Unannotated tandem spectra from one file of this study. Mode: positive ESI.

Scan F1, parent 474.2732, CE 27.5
mz,intensity
58.0658,9
77.0061,12
89.0605,14
91.0580,8
95.0163,47
114.0736,18
118.0321,100
121.0315,8
145.0680,22
147.0472,24
189.0941,81
236.1482,17
239.0950,8
277.1463,44

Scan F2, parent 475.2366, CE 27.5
mz,intensity
56.9656,48
57.0706,5
58.0659,20
59.0737,6
60.0815,8
71.9525,7
97.9917,4
139.0184,3
236.1493,27
237.1531,9
341.1785,100
382.2040,31
415.2151,9
456.3691,5

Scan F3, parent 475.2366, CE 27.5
mz,intensity
56.9656,45
57.0707,4
58.0659,23
59.0738,5
60.0816,4
71.9527,5
144.1023,4
236.1486,26
237.1532,5
341.1783,100
382.2050,26
415.2175,9
456.3686,4
457.3746,4

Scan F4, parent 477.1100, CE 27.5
mz,intensity
56.9651,78
67.8833,77
134.8309,84
167.1318,94
191.0169,100

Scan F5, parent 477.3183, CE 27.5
mz,intensity
54.9051,4
69.0704,4
445.2919,29
477.3183,100

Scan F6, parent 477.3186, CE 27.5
mz,intensity
56.9655,4
63.9618,4
81.0707,5
112.8760,4
116.0778,5
221.2111,5
274.2801,5
349.2072,5
445.2932,14
477.3185,100

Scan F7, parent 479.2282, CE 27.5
mz,intensity
81.0708,8
365.2074,10
397.2330,16
479.2271,100

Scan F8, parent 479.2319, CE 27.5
mz,intensity
56.9656,100
67.0552,12
91.0551,15
131.0019,29
149.0125,19
154.0176,51
172.0289,23
195.0453,32
387.1843,30
401.2007,43
405.1939,15
410.2002,21
419.2088,64
460.2311,16

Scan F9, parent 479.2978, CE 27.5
mz,intensity
69.0707,7
93.0708,6
223.2206,7
288.9319,7
305.0631,6
479.2979,100

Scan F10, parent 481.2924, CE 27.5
mz,intensity
57.0706,6
75.8982,4
81.0706,4
95.9177,4
163.1426,4
355.2234,17
396.2498,7
398.8178,5
481.2918,100

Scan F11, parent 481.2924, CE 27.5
mz,intensity
57.0709,2
58.0659,2
61.0921,2
81.0709,3
184.8091,2
187.0758,3
280.2850,3
355.2248,16
396.2487,3
481.2918,100

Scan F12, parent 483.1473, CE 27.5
mz,intensity
70.0654,6
81.9531,6
136.0619,21
483.1462,100

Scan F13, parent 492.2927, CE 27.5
mz,intensity
91.0547,100
105.0699,5
106.0655,4
106.0781,10
133.0650,4
134.0726,36
181.1015,9
198.1274,17
238.1217,10
330.1848,57
331.1914,11

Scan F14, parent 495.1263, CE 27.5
mz,intensity
62.9398,14
298.8219,17
434.1317,21
452.1682,24
495.1259,100

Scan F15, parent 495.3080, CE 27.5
mz,intensity
171.9353,13
177.8371,14
284.2157,15
304.8611,15
495.3102,100

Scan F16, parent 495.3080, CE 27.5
mz,intensity
183.9834,8
217.1563,10
294.7131,13
451.8917,11
495.3081,100

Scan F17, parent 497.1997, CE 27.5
mz,intensity
70.0659,5
84.0814,4
85.0289,4
102.0704,3
245.2901,3
353.1560,5
435.1985,11
497.1988,100

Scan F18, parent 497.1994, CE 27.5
mz,intensity
70.0658,13
193.8537,13
240.9317,14
266.9136,14
431.0059,18
435.1994,16
497.2005,100

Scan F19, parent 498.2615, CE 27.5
mz,intensity
62.0606,100
67.0549,33
79.0544,34
81.0703,60
91.0547,67
92.0107,31
93.0705,58
95.0865,35
131.0853,42
141.1639,36
216.0300,35
357.2403,42
404.4925,39
421.0273,36

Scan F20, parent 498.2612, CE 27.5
mz,intensity
62.0606,69
67.0552,59
81.0707,46
91.0548,100
95.0858,57
105.0709,58
131.0855,51
131.1251,40
160.0525,41
215.2753,42
240.7302,50
278.0051,40
458.5257,49
470.0506,49

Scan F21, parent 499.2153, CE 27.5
mz,intensity
59.9233,3
70.0659,6
185.0432,4
271.7863,4
360.2521,4
419.2021,6
481.2042,37
499.2140,100

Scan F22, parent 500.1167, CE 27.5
mz,intensity
61.0229,9
65.0680,11
70.0658,10
146.9691,11
500.1165,100

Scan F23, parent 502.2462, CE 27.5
mz,intensity
55.0186,41
67.0549,37
69.0706,100
70.0658,35
76.0221,36
81.0702,36
93.0701,37
105.0707,38
119.0854,58
125.9037,33
126.9532,29
131.0857,40
363.2163,54
373.8987,36

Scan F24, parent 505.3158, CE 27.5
mz,intensity
89.0392,11
117.0337,27
145.0285,40
149.0595,8
158.0603,10
177.0546,100
186.0552,37
234.2965,4
302.8951,5
393.2458,4
404.6722,4
437.2758,4
479.4753,4
505.3141,25

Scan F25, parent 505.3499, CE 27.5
mz,intensity
59.0327,7
78.0399,7
113.8399,8
123.8352,11
258.8133,10
369.0815,12
374.1165,10
505.3478,100

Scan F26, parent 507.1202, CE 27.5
mz,intensity
98.9795,74
108.9934,75
127.9136,76
233.0607,89
242.7260,96
388.9901,100

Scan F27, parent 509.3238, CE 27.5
mz,intensity
56.8946,75
107.1236,75
212.1008,97
315.9398,100

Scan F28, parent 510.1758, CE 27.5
mz,intensity
107.0495,5
137.0598,5
164.0706,100
194.0807,3
205.0496,4
492.1648,37

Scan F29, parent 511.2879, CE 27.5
mz,intensity
84.0130,2
105.0220,2
236.9994,3
338.3445,2
511.2878,100

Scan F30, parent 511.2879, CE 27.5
mz,intensity
51.8380,11
53.6842,11
54.4015,11
67.2104,12
67.7513,14
112.4996,16
141.8869,18
158.6560,14
229.3098,14
251.5779,15
289.7604,17
511.2879,100

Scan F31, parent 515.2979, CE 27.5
mz,intensity
127.1313,3
328.9224,5
515.2985,100

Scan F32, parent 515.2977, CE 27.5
mz,intensity
51.9458,6
60.0708,7
336.8558,8
376.4640,8
381.9417,10
515.2972,100

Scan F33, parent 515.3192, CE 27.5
mz,intensity
86.0971,4
122.0605,4
185.0416,3
231.7978,3
309.2700,4
497.3446,5
515.3188,100

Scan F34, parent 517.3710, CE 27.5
mz,intensity
67.9122,2
178.0996,2
180.9579,2
285.9980,2
512.5311,2
517.3706,100

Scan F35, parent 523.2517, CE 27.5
mz,intensity
54.9816,2
82.9847,2
91.9583,2
116.9750,2
191.8999,3
199.7932,3
321.0373,3
523.2511,100

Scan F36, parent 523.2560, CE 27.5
mz,intensity
205.0847,9
206.8003,9
339.2485,12
391.3268,11
523.2538,100

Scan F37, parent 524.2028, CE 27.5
mz,intensity
70.0657,78
82.0657,41
105.0161,41
148.0759,79
197.9257,46
265.0962,52
310.2959,46
323.1031,67
506.1869,100

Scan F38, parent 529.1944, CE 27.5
mz,intensity
98.9758,60
116.9862,24
140.0018,24
158.9963,31
177.0069,20
200.0231,24
265.1111,45
282.1390,16
306.1372,22
385.1530,97
403.1620,20
427.1635,100
469.1740,36
529.2005,67

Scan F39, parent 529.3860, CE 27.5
mz,intensity
53.5779,2
68.4567,3
90.0848,3
91.7102,4
106.9955,3
117.3349,3
146.3155,3
529.3856,100

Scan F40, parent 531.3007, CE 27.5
mz,intensity
159.1040,4
196.1121,18
197.1194,3
209.1198,8
210.1277,14
211.1354,73
266.1538,20
316.1699,4
318.1850,100
529.2837,5
531.3008,20

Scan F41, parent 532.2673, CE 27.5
mz,intensity
62.0609,85
69.0707,49
81.0703,74
91.0546,89
98.9846,62
105.0702,100
109.0657,73
140.1103,58
153.8975,68

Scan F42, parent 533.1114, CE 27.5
mz,intensity
136.0618,100
268.1041,25

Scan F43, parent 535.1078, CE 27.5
mz,intensity
170.8770,53
177.0546,69
238.1139,60
249.2634,57
353.3297,51
383.7810,52
494.0791,70
535.1085,100

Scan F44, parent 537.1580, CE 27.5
mz,intensity
66.9918,70
93.0708,70
389.8141,85
418.7972,100

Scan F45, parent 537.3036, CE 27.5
mz,intensity
65.0977,2
89.8617,2
241.0954,3
245.2393,3
272.2694,3
391.8506,4
537.3031,100

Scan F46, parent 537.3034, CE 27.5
mz,intensity
55.9497,1
87.9722,1
114.9527,1
169.8288,1
193.1362,1
203.0526,1
345.2621,1
537.3032,100

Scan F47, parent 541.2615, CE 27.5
mz,intensity
77.0009,1
88.0762,3
91.1043,1
139.9512,2
203.0532,2
379.1178,2
379.2092,2
471.5061,2
541.2614,100

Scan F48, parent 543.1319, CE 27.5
mz,intensity
50.0268,3
108.9490,5
130.8721,4
154.1989,5
262.7254,6
356.7119,5
381.0791,19
517.7063,6
543.1312,100

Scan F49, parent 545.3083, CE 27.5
mz,intensity
55.0550,5
60.0233,5
77.8734,5
124.0241,5
250.7474,6
263.1718,6
542.9041,6
545.3079,100

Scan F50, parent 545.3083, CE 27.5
mz,intensity
93.9800,4
116.0678,5
135.8231,5
145.0664,4
157.0588,4
190.8793,5
400.4437,5
520.4346,5
545.3099,100

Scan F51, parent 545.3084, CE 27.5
mz,intensity
59.5782,1
63.8654,1
129.7041,2
350.2192,2
545.3086,100

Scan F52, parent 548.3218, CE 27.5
mz,intensity
67.0549,24
79.0544,27
81.0705,54
86.0970,38
91.0546,24
104.1072,52
105.0702,37
184.0735,42
241.1675,23
283.0235,21
382.0110,24
382.9829,23
426.0824,26
548.3234,100

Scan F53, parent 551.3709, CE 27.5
mz,intensity
55.0080,63
136.0057,78
269.9320,77
312.9523,87
463.7741,82
476.0963,100

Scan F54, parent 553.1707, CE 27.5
mz,intensity
61.9318,10
69.0472,10
110.0902,10
122.1304,11
177.0556,14
405.1172,18
413.1128,17
428.1335,41
500.1527,13
511.1579,13
534.1763,100

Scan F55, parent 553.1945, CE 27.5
mz,intensity
56.9656,39
98.9758,35
115.0068,11
116.9864,12
140.0023,13
247.1006,13
289.1106,100
330.1376,26
331.1197,26
361.1323,11
409.1547,13
451.1627,15
493.1735,12
553.2022,52

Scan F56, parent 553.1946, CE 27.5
mz,intensity
56.9656,47
98.9758,33
115.0070,13
116.9861,15
140.0020,21
158.0126,13
265.1114,14
270.1158,12
288.1286,11
289.1106,100
307.1216,16
330.1373,29
331.1240,16
409.1541,21

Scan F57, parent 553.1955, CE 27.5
mz,intensity
56.9656,47
98.9762,24
116.9866,16
140.0025,14
156.0338,12
270.1175,13
289.1108,100
307.1226,16
330.1374,36
331.1200,31
409.1549,18
451.1654,21
493.1741,14
553.2017,21

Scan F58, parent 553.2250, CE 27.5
mz,intensity
70.0658,8
101.9817,5
117.0531,4
353.1532,5
409.1792,6
491.2240,15
553.2249,100

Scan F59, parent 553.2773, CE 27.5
mz,intensity
90.8842,13
165.0994,13
241.7900,13
322.6978,15
411.4525,17
534.1577,22
553.2759,100

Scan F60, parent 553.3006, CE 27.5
mz,intensity
89.0393,8
117.0337,21
145.0284,33
149.0604,5
158.0602,9
176.9033,3
177.0546,100
184.0736,8
186.0548,26
285.2179,3
324.7204,4
417.2044,4
454.7068,3

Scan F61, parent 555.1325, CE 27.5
mz,intensity
56.9655,20
209.0129,39
232.0283,26
294.0799,18
297.0427,30
312.0908,18
315.0546,47
320.0593,50
333.0642,24
335.1066,18
338.0697,100
356.0805,27
361.0856,33
379.0970,36

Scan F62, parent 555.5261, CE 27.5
mz,intensity
57.0708,21
65.0965,5
70.0659,7
107.9654,6
114.0722,37
149.8766,6
176.1714,7
204.8485,6
256.2647,7
274.7592,7
282.2593,100
322.7166,8
385.1262,7
555.5266,38

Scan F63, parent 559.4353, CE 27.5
mz,intensity
67.0549,100
69.0706,47
79.0548,57
81.0703,100
91.0547,49
93.0704,60
95.0861,55
105.0704,41
107.0860,43
119.0855,48
121.1016,37
131.0859,37
133.1010,45
559.4337,88

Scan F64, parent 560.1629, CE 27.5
mz,intensity
185.0425,18
203.0527,34
218.0459,37
236.0425,8
254.0538,6
259.0609,5
278.0541,11
300.0851,3
365.1053,100

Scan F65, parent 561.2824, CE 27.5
mz,intensity
129.0309,89
131.1737,90
241.9828,87
432.3817,100
458.1784,94

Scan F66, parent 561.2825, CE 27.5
mz,intensity
81.0704,100
84.9864,68
201.0440,99
210.1852,95
221.8887,78

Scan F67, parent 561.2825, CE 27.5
mz,intensity
53.3350,32
53.6644,40
54.6184,32
59.4943,45
60.2480,35
67.8504,41
89.9119,36
91.7106,100
107.7025,47
250.2563,51
455.0852,59

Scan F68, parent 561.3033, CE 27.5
mz,intensity
116.9040,3
116.9509,3
121.8720,3
132.9113,5
256.9047,4
561.3025,100

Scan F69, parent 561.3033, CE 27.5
mz,intensity
57.0707,8
89.0605,9
328.3694,6
346.8543,6
370.6675,7
490.5866,7
561.3041,100

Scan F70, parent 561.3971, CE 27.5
mz,intensity
60.0451,3
75.9771,2
95.0859,5
98.0890,3
175.1928,3
313.8972,3
396.8926,3
561.3979,100

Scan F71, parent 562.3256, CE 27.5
mz,intensity
77.0060,9
89.0601,11
95.0164,48
114.0738,20
118.0321,100
144.0477,8
145.0679,29
147.0472,64
188.0737,13
189.0943,16
191.0737,13
235.0998,8
239.0948,9
365.2003,12

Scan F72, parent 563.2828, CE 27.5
mz,intensity
80.1138,4
81.9663,4
145.1855,4
250.9950,5
469.9736,4
563.2819,100

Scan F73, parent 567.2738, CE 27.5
mz,intensity
70.0659,65
84.0449,78
122.0273,100
172.9340,52
251.0704,89

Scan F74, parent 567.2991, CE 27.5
mz,intensity
56.9656,7
175.0285,3
198.0444,4
224.0362,3
247.0526,4
252.0664,8
275.0822,10
303.1255,15
321.1371,43
344.1530,100
345.1561,6
567.2984,33

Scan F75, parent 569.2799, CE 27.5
mz,intensity
77.0092,8
143.0190,12
184.0460,24
273.1688,35
291.1807,27
309.1924,19
314.1962,100
332.2050,26
333.1912,11
347.2053,14
355.2234,22
453.2314,10
509.2573,40
562.4354,7

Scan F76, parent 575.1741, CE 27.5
mz,intensity
70.0658,27
84.0449,11
84.0813,18
84.1037,9
86.0971,23
109.9898,12
234.9066,12
312.3258,13
319.0260,14
455.7799,12
575.1714,100

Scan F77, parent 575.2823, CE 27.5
mz,intensity
134.9189,12
212.0681,12
353.7646,14
575.2852,100

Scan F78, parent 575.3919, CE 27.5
mz,intensity
108.1379,8
143.0442,10
524.8643,12
575.3943,100

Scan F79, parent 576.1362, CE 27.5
mz,intensity
234.0196,100
252.0207,7
270.0319,7
275.0375,10
293.0475,6
294.0319,4
381.0785,4
414.0743,6

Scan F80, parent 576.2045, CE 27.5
mz,intensity
70.0659,4
86.0970,5
89.0390,6
117.0338,15
145.0284,36
149.0611,6
149.0734,7
158.0599,5
177.0546,100
186.0549,25
248.0916,8
261.1260,5
325.1213,21
446.1411,8

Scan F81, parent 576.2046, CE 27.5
mz,intensity
70.0659,5
89.0392,7
117.0336,11
145.0284,36
149.0608,7
149.0748,6
158.0608,5
177.0545,100
186.0547,25
248.0914,8
261.1273,5
325.1211,23
437.1733,6
446.1391,9

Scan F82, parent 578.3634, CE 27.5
mz,intensity
104.1073,100
105.1113,9
285.9133,6
311.7150,8
325.7047,7
405.1226,11
408.2881,7
409.2915,49
413.0977,7
442.0122,6
470.7674,7
491.4126,6
496.3608,86
496.4308,10

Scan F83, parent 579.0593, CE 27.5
mz,intensity
100.0855,16
176.8138,17
303.7727,17
304.1007,18
334.2335,19
345.0289,50
350.0356,25
368.0446,56
391.0595,100
407.1611,17
505.9573,19

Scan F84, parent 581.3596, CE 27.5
mz,intensity
67.0550,20
76.9911,14
217.0601,18
243.2522,17
274.7538,19
326.2240,26
395.2492,20
581.3614,100

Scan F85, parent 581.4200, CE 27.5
mz,intensity
67.0549,61
69.0706,48
79.0549,36
81.0704,64
91.0546,42
95.0858,57
105.0704,28
107.0857,41
145.1018,24
169.1020,28
171.1179,34
181.1012,26
197.1341,28
581.4181,100

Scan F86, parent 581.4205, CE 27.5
mz,intensity
55.0550,56
67.0549,81
69.0706,50
79.0546,45
81.0705,63
91.0546,52
93.0702,67
95.0860,68
105.0703,90
119.0858,77
121.1017,48
133.1015,78
157.1015,55
581.4144,100

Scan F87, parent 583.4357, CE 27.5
mz,intensity
67.0549,95
79.0548,61
81.0704,81
91.0547,87
93.0703,100
95.0860,66
105.0701,71
107.0859,45
119.0858,66
121.1013,52
131.0858,43
133.1013,44
145.1012,43
583.4336,56

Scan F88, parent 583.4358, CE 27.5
mz,intensity
67.0549,63
79.0548,51
81.0704,76
91.0547,100
93.0703,82
95.0859,85
105.0701,85
107.0859,46
119.0855,77
121.1011,46
131.0857,43
133.1012,58
145.1011,54
583.4325,61

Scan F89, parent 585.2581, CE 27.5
mz,intensity
56.9656,66
98.9757,72
116.9862,35
131.0017,30
140.0017,59
154.0173,43
158.9966,37
172.0279,47
181.0282,29
200.0226,62
289.1464,48
316.0700,63
330.1739,88
525.2366,100

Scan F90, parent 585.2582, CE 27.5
mz,intensity
56.9656,74
98.9758,91
116.9862,46
131.0018,46
140.0017,72
149.0118,30
154.0175,48
158.9967,43
172.0282,44
200.0230,64
289.1466,59
316.0701,65
330.1736,100
525.2349,92

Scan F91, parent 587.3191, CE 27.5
mz,intensity
93.0700,54
204.9568,33
269.1037,37
319.0830,38
394.0313,39
400.0845,38
487.3669,38
587.3179,100

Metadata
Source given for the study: Marchantia polymorpha
Instrument: Q Exactive
Title: Reference metabolome of Marchantia polymorpha, several tissues, redundant spectra removed
